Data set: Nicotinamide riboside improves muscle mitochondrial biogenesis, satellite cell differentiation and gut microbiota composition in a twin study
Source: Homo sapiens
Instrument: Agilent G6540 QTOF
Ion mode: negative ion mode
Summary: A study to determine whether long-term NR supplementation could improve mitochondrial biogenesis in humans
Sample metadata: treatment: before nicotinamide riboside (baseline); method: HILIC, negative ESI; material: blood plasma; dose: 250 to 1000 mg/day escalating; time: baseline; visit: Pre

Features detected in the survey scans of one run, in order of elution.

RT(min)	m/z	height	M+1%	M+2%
12.29	697.005	1.1e3	-	-
12.29	711.002	1.0e3	-	-
12.29	656.998	9.0e2	-	-
12.30	569.001	1.1e3	-	-
12.30	288.994	1.0e3	-	-
12.30	935.008	9.3e2	-	-
12.30	855.007	8.7e2	-	-
12.31	611.001	1.3e3	-	-
12.31	587.005	1.2e3	-	-
12.31	591.002	1.0e3	-	-
12.31	735.000	8.7e2	-	-
12.32	668.998	1.1e3	-	-
12.32	304.998	9.9e2	-	-
12.32	665.009	9.2e2	-	-
12.33	474.997	1.2e3	-	-
12.33	761.010	9.0e2	-	-
12.34	368.992	1.3e3	-	-
12.34	561.005	1.2e3	-	-
12.34	575.000	1.1e3	-	-
12.34	371.000	9.5e2	-	-
12.34	447.001	9.4e2	-	-
12.34	835.001	8.3e2	-	-
12.35	462.998	1.2e3	-	-
12.36	380.996	1.2e3	-	-
12.36	466.995	1.2e3	-	-
12.36	334.991	1.1e3	-	-
12.36	431.001	9.9e2	-	-
12.37	585.001	1.2e3	-	-
12.37	629.002	1.2e3	-	-
12.37	485.001	1.1e3	-	-
12.37	741.005	1.0e3	-	-
12.37	603.000	9.8e2	-	-
12.37	783.007	9.5e2	-	-
12.38	803.012	9.9e2	-	-
12.38	328.995	9.2e2	-	-
12.39	921.005	9.3e2	-	-
12.39	246.995	9.1e2	-	-
12.39	706.990	8.9e2	-	-
12.40	467.001	1.2e3	-	-
12.40	827.012	9.5e2	-	-
12.41	686.998	1.1e3	-	-
12.41	341.000	1.1e3	-	-
12.41	512.992	1.0e3	-	-
12.41	733.007	1.0e3	-	-
12.41	574.992	9.3e2	-	-
12.42	458.996	1.3e3	-	-
12.42	785.003	1.1e3	-	-
12.42	847.007	8.6e2	-	-
12.43	657.007	1.1e3	-	-
12.43	292.991	9.8e2	-	-
12.43	786.998	9.7e2	-	-
12.43	291.005	9.6e2	-	-
12.43	290.988	9.5e2	-	-
12.44	653.006	1.1e3	-	-
12.44	879.008	8.6e2	-	-
12.46	281.003	8.6e2	-	-
